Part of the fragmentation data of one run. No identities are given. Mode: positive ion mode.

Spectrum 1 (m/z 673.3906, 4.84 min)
**weak (0-15%)** 161.0558,169.0504,229.1368,302.9561,316.1078,321.1716,339.1320,383.2641,504.2336
**medium (15-50%)** 129.0567,211.1296,317.1033,333.1195,357.1921,382.2672,409.1671,423.2705,503.2420,527.3252,528.3289
**strong (50-100%)** 315.1097,381.2638

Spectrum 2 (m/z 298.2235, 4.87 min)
**weak (0-15%)** 97.1009,130.0708,147.0622,154.0641,158.0690,160.0714,165.1746,168.0781,175.0661,176.0732,186.0868,188.1014,199.1058,200.1053,209.0938,210.0981,225.1105,229.1273,244.1260,248.0152,248.9898,256.1714,267.0050,267.2759,268.1623
**medium (15-50%)** 146.0621,173.0791,174.0572,183.0704,184.0747,185.0833,198.0916,211.0943
**strong (50-100%)** 159.0689,172.0750,296.2012

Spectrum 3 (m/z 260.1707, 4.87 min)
**weak (0-15%)** 147.0677,159.0690,161.0478,172.0768,176.0626,186.0552,189.1080,190.0821,200.0602
**medium (15-50%)** 133.0551,146.0604,188.0698
**strong (50-100%)** 175.0645

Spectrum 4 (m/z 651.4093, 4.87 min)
**weak (0-15%)** 83.0462,85.0285,93.0616,95.0581,97.0657,107.0924,111.0520,115.0438,125.0649,129.0557,136.1086,147.0652,153.0582,154.1314,155.0704,160.0706,167.0640,171.0666,172.1409,189.1493,201.0712,209.1122,213.0755,217.1794,231.0899,242.1185,257.1064,275.1144,277.1507,293.1267,294.1354,336.7888
**medium (15-50%)** 135.1149,239.0936
**strong (50-100%)** 153.1284,171.1403

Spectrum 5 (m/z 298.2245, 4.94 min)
**weak (0-15%)** 130.0638,145.0543,146.0616,147.0647,158.0605,162.0518,168.0772,169.0796,170.0630,173.0816,174.0886,175.0655,196.0733,198.0927,199.0961,202.0387,210.0876,211.1001,215.1452,225.0542
**medium (15-50%)** 186.0909,296.1978
**strong (50-100%)** 159.0681,172.0748,184.0762,185.0824

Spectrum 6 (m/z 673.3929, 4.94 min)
**weak (0-15%)** 85.0287,111.0455,113.0560,129.0781,153.1315,154.0557,185.0104,187.0620,189.0110,198.0453,203.0183,211.1313,241.0379,245.0322,257.1610,263.0509,265.0498,286.1704,316.1109,318.1055,333.1127,349.0740,358.1902,382.2596,409.1711,504.2427,528.3193,543.2584,562.2774,572.5824,651.3447
**medium (15-50%)** 315.1038,357.1845,503.2444,527.3185
**strong (50-100%)** 381.2583

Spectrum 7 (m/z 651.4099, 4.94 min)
**weak (0-15%)** 83.0498,93.0716,97.0644,101.0605,107.0880,111.0474,111.1153,129.0576,136.1190,147.0644,153.0552,154.1296,163.0512,171.0695,172.1418,173.1436,183.0659,189.1471,190.1518,201.0734,213.0754,257.1002,275.1120,293.1211
**medium (15-50%)** 135.1178,239.0914
**strong (50-100%)** 153.1281,171.1381

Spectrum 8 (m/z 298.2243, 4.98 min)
**weak (0-15%)** 145.0543,158.0578,160.0704,174.0886,175.0757,176.0789,182.0948,183.9831,187.0993,196.0719,197.0778,199.0900,200.1189,211.0953,212.1018,214.1275,228.1363,242.1479,265.0083,290.0170,295.2395
**medium (15-50%)** 168.0816,173.0824,185.0838,186.0905,198.0915,210.0905,296.1965
**strong (50-100%)** 159.0685,172.0752,184.0755

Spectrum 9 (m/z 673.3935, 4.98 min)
**weak (0-15%)** 147.0647,166.1010,170.9911,173.0055,179.1538,189.1512,193.0809,209.0839,211.1393,217.0754,239.0827,281.1101,297.1042,305.1336,307.1855,316.0966,334.1261,358.1761,374.1221,382.2562,383.3005,392.1734,415.2479,424.2711,496.2067,504.2490,529.3253,561.2917,562.3039
**medium (15-50%)** 333.1112,357.1869,528.3189
**strong (50-100%)** 315.1037,381.2587,503.2379,527.3173

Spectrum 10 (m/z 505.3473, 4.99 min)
**weak (0-15%)** 71.0898,83.0830,93.0717,97.0629,107.0920,111.0791,111.1329,154.1348,163.1489,172.1431,175.0655,189.1424,214.0622,244.1351,275.1471,302.1017,308.1582,310.3550,327.1494,381.1199,388.2202
**medium (15-50%)** 135.1158,171.1368
**strong (50-100%)** 153.1265

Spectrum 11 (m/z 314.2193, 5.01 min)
**weak (0-15%)** 117.0551,130.0649,134.0665,141.0222,147.0643,156.0797,158.0574,160.0734,173.0756,183.0715,185.0766,186.0824,187.0591,199.0961,200.0703,202.0872,212.1031,214.1201,226.1215,244.1313,250.8027,269.2273,296.2013,298.2085
**medium (15-50%)** 146.0627,162.0549,172.0753,174.0575,176.0634,184.0775,189.0775,198.0913,312.2224
**strong (50-100%)** 159.0673,175.0625,188.0689

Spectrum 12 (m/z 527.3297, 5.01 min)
**weak (0-15%)** 169.0548,187.0488,191.0759,256.1605,260.1646,292.9880,358.1886,382.2614,402.9757,470.5239
**medium (15-50%)** 211.1278
**strong (50-100%)** 357.1902,381.2578

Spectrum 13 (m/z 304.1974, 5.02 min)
**weak (0-15%)** 91.0530,146.0587,147.0648,150.0946,160.0782,161.0150,161.0716,176.0673,184.0927,186.0837,188.0572,200.0597,201.0797,212.2385,214.0810,215.1080,216.1000,228.0956,229.1460,286.1768,287.1912
**medium (15-50%)** 159.0745,172.0795,173.0797,302.2354
**strong (50-100%)** 175.0607,301.2343

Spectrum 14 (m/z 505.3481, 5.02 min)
**weak (0-15%)** 83.0482,93.0737,96.0921,97.0670,107.0839,111.0825,115.0777,155.1256,172.1516,189.1425,223.0033,285.1857,295.0098,300.1884,309.2110,323.2647,418.1366
**medium (15-50%)** 69.0732,135.1185,136.1246,154.1320
**strong (50-100%)** 153.1286,171.1375

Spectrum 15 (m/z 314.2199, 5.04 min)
**weak (0-15%)** 77.0395,129.0709,132.0456,144.0518,147.0689,158.0601,160.0711,161.0513,162.0545,173.0797,176.0693,183.0659,185.0818,186.0866,187.0619,190.0815,199.0963,200.0945,202.0847,212.1057,213.1121,214.1104,240.1446,268.1615,286.2150,298.2089
**medium (15-50%)** 146.0607,172.0771,174.0531,184.0755,189.0746,198.0907,312.2294
**strong (50-100%)** 159.0672,175.0628,188.0699

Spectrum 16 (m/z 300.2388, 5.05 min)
**weak (0-15%)** 158.0605,160.0710,168.0818,173.0804,175.0634,186.0892,188.0648,198.0910
**medium (15-50%)** 159.0679,172.0749,184.0748,185.0830
**strong (50-100%)** 298.2161

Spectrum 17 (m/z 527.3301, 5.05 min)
**weak (0-15%)** 85.0287,160.1588,169.0512,171.1328,191.0317,209.0747,212.1309,219.0708,242.1475,245.0346,269.9283,270.1797,271.1234,280.2025,320.0866,382.2556,383.2507,392.1357,423.2740,479.2740
**strong (50-100%)** 211.1281,357.1860,381.2611

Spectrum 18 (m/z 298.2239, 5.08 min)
**weak (0-15%)** 104.0471,118.0709,130.0648,146.0694,158.0630,160.0730,168.0798,169.0841,173.0809,175.0655,178.0295,183.0688,186.0911,187.0938,198.0884,199.0963,200.1137,228.1340,256.1604,281.1208
**medium (15-50%)** 159.0672,172.0775,185.0840
**strong (50-100%)** 184.0758

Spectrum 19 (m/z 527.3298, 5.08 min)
**weak (0-15%)** 153.1237,154.0557,185.0885,187.0620,193.0809,212.1363,242.1575,245.0323,246.1410,247.0618,259.2401,269.1121,301.2272,313.2024,317.1287,331.1503,355.2151,359.1945,371.1448,380.0879,383.2486,397.2296,438.4081,525.3005
**medium (15-50%)** 169.0485,358.1895,382.2651
**strong (50-100%)** 211.1302,357.1862,381.2597

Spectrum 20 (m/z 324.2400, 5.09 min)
**weak (0-15%)** 157.0126,161.0797,169.1128,175.0234,176.1466,178.0380,180.0507,183.0699,190.7764,197.0868,199.0962,210.0989,225.1116,242.1622,321.0794
**medium (15-50%)** 159.0683,160.0746,173.0810,185.0786,190.0376
**strong (50-100%)** 172.0752,184.0771,198.0902

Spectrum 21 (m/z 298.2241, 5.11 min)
**weak (0-15%)** 130.0651,160.0721,168.0821,173.0832,183.0730,187.0904,198.0903,212.1090,214.1205
**medium (15-50%)** 185.0830,186.0906
**strong (50-100%)** 159.0688,172.0754,184.0770

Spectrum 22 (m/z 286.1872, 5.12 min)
**weak (0-15%)** 93.0616,105.0444,130.0661,133.0623,134.0591,142.0613,148.0685,160.0786,162.0522,170.0677,172.0767,173.0731,176.0625,184.0931,185.0803,189.0747,190.0796,199.0607,200.0673,201.0738,202.0887,214.0789,215.0898,215.8663,216.0911,229.1315,230.1123,240.1338,257.1310
**medium (15-50%)** 146.0608,147.0663,174.0543,175.0624,187.0551,188.0677
**strong (50-100%)** 186.0551

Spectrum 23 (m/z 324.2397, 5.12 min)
**weak (0-15%)** 121.9601,143.0658,146.0389,160.0827,168.0787,177.0438,180.0487,183.0712,186.0874,199.0957,200.1104,201.0982,210.1179,211.0940,214.1187,224.1057,226.1151,227.1248,240.1488,242.1481,258.1746,270.1803,280.0432,284.1969
**medium (15-50%)** 159.0672,185.0855,212.1019
**strong (50-100%)** 172.0763,184.0751,198.0872

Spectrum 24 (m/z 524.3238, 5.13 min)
**weak (0-15%)** 111.0391,135.1140,153.1268,154.1273,171.1249,185.0803,186.0092,187.0598,219.0147,236.1066,245.0322,281.1429,300.2293,302.2244,317.1233,341.1538,354.1183,362.1513,409.1672,413.1477,434.2553
**medium (15-50%)** 169.0469,357.1881
**strong (50-100%)** 211.1314,381.2596

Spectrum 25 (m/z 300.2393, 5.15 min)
**weak (0-15%)** 158.0592,160.0738,168.0824,173.0831,186.0901,198.0899
**medium (15-50%)** 172.0762,184.0765,185.0831
**strong (50-100%)** 159.0686,298.2167

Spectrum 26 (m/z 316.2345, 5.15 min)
**weak (0-15%)** 120.0461,130.0760,131.0721,133.0476,134.0640,144.0409,147.0674,158.0608,161.0442,163.0516,173.0828,174.0505,176.0657,177.0023,189.0739,198.0906,200.0690,201.1071,202.0828,210.0901,214.0896,217.1040,227.0095,227.1055,244.1257,245.1277,298.2192
**medium (15-50%)** 146.0623,160.0704,162.0566,172.0736,175.0632,186.0910,188.0732
**strong (50-100%)** 159.0677,314.2119

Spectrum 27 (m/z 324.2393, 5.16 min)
**weak (0-15%)** 118.9801,130.0650,138.0561,157.0129,160.0799,168.0786,171.0665,175.0659,182.0942,183.0781,184.9068,186.0873,190.0468,197.0693,200.1051,210.0849,212.1131,213.1032,214.1419,225.1120,240.1388,268.1620,284.1967,296.2047,302.2131,322.2232
**medium (15-50%)** 159.0691,173.0823,185.0809,199.0955
**strong (50-100%)** 172.0755,184.0763,198.0888

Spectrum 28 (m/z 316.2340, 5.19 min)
**weak (0-15%)** 50.9936,144.0404,145.0519,146.0596,158.0572,161.0695,163.0618,170.1066,173.0809,174.0542,177.0698,184.0753,185.0784,186.0912,187.0559,189.0723,190.0779,202.1112,204.1277,212.1125,214.1189,215.1265,216.1092,226.1195,245.1071,256.1705,284.2068,296.3305,298.2177
**medium (15-50%)** 160.0690,162.0547,172.0764,175.0642,188.0714
**strong (50-100%)** 159.0686,314.2104

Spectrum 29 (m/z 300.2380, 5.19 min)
**weak (0-15%)** 175.0570,176.0620,186.0623,188.0745,199.1141,213.1213,214.1274,216.0998,228.1242,239.2453,256.1603,296.2369,298.3358
**medium (15-50%)** 168.0811,172.0789,173.0828,185.0862,202.0568,270.1062
**strong (50-100%)** 159.0669,160.0707,184.0737,298.2189

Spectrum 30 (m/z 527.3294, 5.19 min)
**weak (0-15%)** 137.1362,159.0637,169.0347,187.0507,209.0931,211.8503,212.1362,227.0858,246.1664,258.1738,264.1167,268.1718,358.1947,359.1787,383.1713,384.1619,472.2671,505.4064,507.2708
**medium (15-50%)** 357.1899,382.2678
**strong (50-100%)** 211.1293,381.2591

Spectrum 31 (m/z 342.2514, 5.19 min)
**weak (0-15%)** 146.0539,158.0565,183.1771
**medium (15-50%)** 156.0875,160.0769,161.0472,172.0762,173.0809,174.0550,176.0711,183.0822,184.0758,185.0839,186.0900,188.0745,196.0809,198.0896,201.0705,202.0840,210.0961,223.0983,224.0990,227.1338,238.1303,244.1251,252.1405,256.1705,281.1741,299.1180,300.2324,314.2205,324.2348
**strong (50-100%)** 159.0679,162.0517,175.0603,340.2253

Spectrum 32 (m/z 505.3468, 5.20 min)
**weak (0-15%)** 71.0522,81.0737,83.0850,84.0910,93.0675,95.0829,97.0629,101.0589,107.0832,111.0980,125.1334,129.1215,136.1195,154.1292,164.1517,172.1414,181.1555,202.1021,326.1126,402.1697,463.1697,503.3595
**medium (15-50%)** 135.1183
**strong (50-100%)** 153.1277,171.1376

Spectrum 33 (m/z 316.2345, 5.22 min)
**weak (0-15%)** 117.0620,137.1214,144.0468,146.0587,147.0673,156.0876,158.0580,161.0626,170.0950,173.0780,174.0611,177.0699,184.0815,192.0639,198.0874,200.1048,201.1068,202.0841,204.1188,214.1175,230.1163,243.1305,245.1122,253.1296,256.1723,258.1535,298.2180,299.2212
**medium (15-50%)** 160.0701,162.0555,172.0740,175.0638,188.0734
**strong (50-100%)** 159.0682,186.0908,314.2106

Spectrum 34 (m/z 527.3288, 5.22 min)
**weak (0-15%)** 169.0382,187.0534,188.0572,203.0184,212.1377,245.0224,260.1646,271.1129,279.1687,299.1292,305.1282,313.1123,358.1891,359.2036,381.4039,399.2101,407.2090,411.2246,416.2358,455.1124,509.3117,524.5369
**medium (15-50%)** 382.2595
**strong (50-100%)** 211.1288,357.1870,381.2619

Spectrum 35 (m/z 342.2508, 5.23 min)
**weak (0-15%)** 103.0549,153.1278,160.0535,162.0517,163.0513,169.0880,170.0673,175.0659,176.0729,184.0754,185.0799,188.0659,190.0728,197.0779,198.0913,201.1096,212.1056,216.0983,225.1212,281.1637,299.2174,311.2204,322.2181,326.2332
**medium (15-50%)** 128.0448,186.0871,196.0745,199.0947,210.0898,214.0910,324.2358,325.2463
**strong (50-100%)** 158.0616,159.0661,172.0775,340.2238

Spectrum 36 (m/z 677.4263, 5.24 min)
**weak (0-15%)** 75.0445,81.0717,83.0552,89.0599,91.0557,97.0661,107.0896,121.1097,123.1169,129.0909,136.1205,147.0684,153.0560,154.1270,162.1330,168.0701,171.0616,182.1607,201.0771,217.1882,293.1205,294.0909
**medium (15-50%)** 111.0455,135.1182,137.1339,161.1346,163.1508,179.1440,181.1598,189.1438,197.1467,199.1670,239.0914,257.0984
**strong (50-100%)** 153.1282,171.1369

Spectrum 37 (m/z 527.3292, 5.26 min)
**weak (0-15%)** 89.0659,111.0724,153.1394,160.9987,170.0506,172.0762,187.0493,189.9146,213.1307,220.1664,245.1121,283.1656,286.1874,288.1207,291.1035,301.1387,305.1336,358.1913,373.2104,379.9636,383.2678,395.2086,409.1918,415.2220,439.2357,451.2317,465.2571,507.2566,510.2899
**medium (15-50%)** 169.0434,212.1430,382.2672
**strong (50-100%)** 211.1301,357.1888,381.2615

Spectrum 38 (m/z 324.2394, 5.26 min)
**weak (0-15%)** 74.0485,116.9861,129.0709,145.0850,148.0247,156.0795,163.0594,168.0783,174.0886,182.0832,183.0674,190.0376,196.0770,197.0856,200.1123,212.0939,214.1232,219.0613,252.1367,256.1807,265.2158,269.1852,270.1796,284.2284
**medium (15-50%)** 160.0779,173.0829,184.0770,185.0811,186.0852,199.0955,211.0978
**strong (50-100%)** 159.0688,172.0764,198.0919

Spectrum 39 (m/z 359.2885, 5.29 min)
**weak (0-15%)** 70.0725,83.0888,93.0710,94.0724,111.1262,112.0822,119.0842,125.1334,136.1156,153.8264,154.1268,155.1255,172.1431,245.1221,273.1420
**medium (15-50%)** 69.0732,95.0827,107.0854,109.1013,110.1073,171.1411
**strong (50-100%)** 97.0639,135.1180,153.1279

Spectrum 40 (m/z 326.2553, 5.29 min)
**weak (0-15%)** 145.0543,168.0764,169.0796,170.0690,171.0705,175.0621,180.0421,183.0700,185.0824,186.0878,196.0800,197.0900,199.0924,200.0990,201.1157,210.0916,211.1033,212.1084,213.1121,214.1328,224.1064,225.1128,226.0305,239.1319,256.1706,322.2110
**medium (15-50%)** 159.0684,160.0737,173.0816,184.0759
**strong (50-100%)** 172.0762,198.0907,324.2315

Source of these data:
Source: Pseudomonas aeruginosa
Instrument: microTOF LC
Strain: PA14
Extract: ethyl acetate/methanol
Genotype: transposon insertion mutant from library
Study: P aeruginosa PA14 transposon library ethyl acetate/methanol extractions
